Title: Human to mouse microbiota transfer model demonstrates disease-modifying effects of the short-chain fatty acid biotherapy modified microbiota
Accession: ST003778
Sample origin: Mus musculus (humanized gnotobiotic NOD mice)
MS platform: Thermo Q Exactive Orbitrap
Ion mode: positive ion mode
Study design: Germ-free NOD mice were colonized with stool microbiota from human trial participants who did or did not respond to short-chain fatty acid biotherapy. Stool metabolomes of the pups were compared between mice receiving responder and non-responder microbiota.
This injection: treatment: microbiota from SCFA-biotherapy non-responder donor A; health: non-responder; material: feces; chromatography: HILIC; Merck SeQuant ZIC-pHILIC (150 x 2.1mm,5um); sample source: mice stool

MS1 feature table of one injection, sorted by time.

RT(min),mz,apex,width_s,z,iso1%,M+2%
13.83,300.1072,1.6e6,55,-,-,-
13.83,268.1184,1.4e6,12,-,-,-
13.83,327.1181,1.4e6,16,-,-,-
13.86,407.1984,1.5e6,17,-,-,-
13.86,173.0927,1.4e6,16,-,-,-
13.86,250.0928,1.3e6,71,-,-,-
13.86,398.2013,1.2e6,16,-,-,-
13.88,282.1197,3.8e6,25,-,-,-
13.88,375.1757,1.8e6,39,-,-,-
13.88,232.0821,1.7e6,103,-,-,-
13.88,308.1973,1.5e6,23,-,-,-
13.88,244.1296,1.3e6,37,-,-,-
13.88,227.1395,1.2e6,17,-,-,-
13.88,193.0696,1.1e6,32,-,-,-
13.89,148.0972,4.8e6,17,-,-,-
13.89,132.1022,2.6e6,16,-,-,-
13.89,316.1506,2.4e6,20,-,-,-
13.89,294.1057,2.2e6,14,-,-,-
13.89,289.1118,2.1e6,39,-,-,-
13.89,304.1383,1.6e6,16,-,-,-
13.91,351.2283,1.9e6,29,-,-,-
13.91,257.1250,1.5e6,14,-,-,-
13.91,230.1136,1.4e6,15,-,-,-
13.91,220.1297,1.3e6,11,-,-,-
13.92,388.1598,1.4e6,24,-,-,-
13.94,90.0551,5.1e6,8,-,-,-
13.94,322.1766,4.2e6,18,-,-,-
13.94,313.1762,4.0e6,17,1,15,-
13.94,418.2014,1.3e6,14,-,-,-
13.94,253.1551,1.3e6,8,-,-,-
13.94,329.1326,1.0e6,20,-,-,-
13.96,283.1647,2.5e6,31,-,-,-
13.96,205.0691,1.3e6,19,-,-,-
13.96,229.0819,1.2e6,12,-,-,-
13.96,362.2081,1.2e6,38,-,-,-
13.96,191.1032,1.1e6,20,-,-,-
13.96,226.0825,1.1e6,16,-,-,-
13.96,343.1871,1.0e6,28,-,-,-
13.97,234.1342,2.2e6,44,-,-,-
13.97,178.1079,1.5e6,17,-,-,-
13.99,234.0977,4.9e6,34,-,-,-
13.99,373.1731,4.3e6,28,-,-,-
13.99,338.1832,3.4e6,17,-,-,-
13.99,242.0647,1.1e6,43,-,-,-
14.00,232.1185,4.2e6,18,-,-,-
14.00,224.0924,4.1e6,38,-,-,-
14.00,322.1391,3.4e6,13,-,-,-
14.00,274.1280,2.0e6,17,-,-,-
14.02,130.0977,4.1e6,73,-,-,-
14.02,300.1921,1.6e6,20,-,-,-
14.02,387.1882,1.5e6,20,-,-,-
14.02,486.1824,1.0e6,24,-,-,-
14.03,208.6113,3.3e6,17,2,20,-
14.03,162.1129,2.6e6,14,-,-,-
14.03,270.1338,1.4e6,28,-,-,-
14.05,218.1029,3.3e6,23,-,-,-
14.05,368.1557,2.5e6,23,-,-,-
14.05,283.1279,1.4e6,16,-,-,-
14.05,344.1553,1.2e6,31,-,-,-
14.06,314.1239,4.2e6,19,1,26,-
14.06,178.0715,2.2e6,26,-,-,-
14.06,308.1612,1.1e6,11,-,-,-
14.08,492.1693,1.5e6,27,-,-,-
14.08,261.1447,1.3e6,26,-,-,-
14.08,406.1459,1.1e6,24,-,-,-
14.09,278.0640,4.7e6,28,-,-,-
14.09,246.1816,2.3e6,16,-,-,-
14.09,310.1765,2.0e6,19,-,-,-
14.09,246.1089,1.9e6,22,-,-,-
14.09,460.2050,1.5e6,22,-,-,-
14.09,220.0610,1.1e6,22,-,-,-
14.11,382.1709,2.1e6,21,-,-,-
14.11,390.1997,1.5e6,16,-,-,-
14.11,319.1629,1.1e6,31,-,-,-
14.11,188.0924,1.1e6,26,-,-,-
14.12,326.1710,1.6e6,21,-,-,-
14.12,382.1977,1.4e6,34,-,-,-
14.14,209.0928,3.3e6,14,-,-,-
14.14,353.1708,2.3e6,17,-,-,-
14.14,276.1932,1.8e6,19,-,-,-
14.14,347.1814,1.6e6,24,-,-,-
14.14,239.0750,1.1e6,29,-,-,-
14.14,245.0753,1.0e6,17,-,-,-
14.15,409.1822,2.2e6,29,-,-,-
14.15,233.0638,1.3e6,24,-,-,-
14.17,327.1549,1.7e6,38,-,-,-
14.17,258.2180,1.2e6,31,-,-,-
14.17,263.0741,1.0e6,33,-,-,-
14.18,254.1504,1.1e6,19,-,-,-
14.18,223.0930,1.1e6,20,-,-,-
14.18,260.1127,9.9e5,38,-,-,-
14.20,345.1650,1.0e6,23,-,-,-
14.20,274.1498,9.9e5,13,-,-,-
14.22,313.1376,2.1e6,16,-,-,-
14.22,296.1973,1.3e6,34,-,-,-
14.22,240.1082,1.2e6,34,-,-,-
14.23,294.1671,2.7e6,16,1,17,-
14.23,343.1482,2.0e6,36,-,-,-
14.23,379.1502,1.7e6,19,-,-,-
14.25,263.1242,2.7e6,25,-,-,-
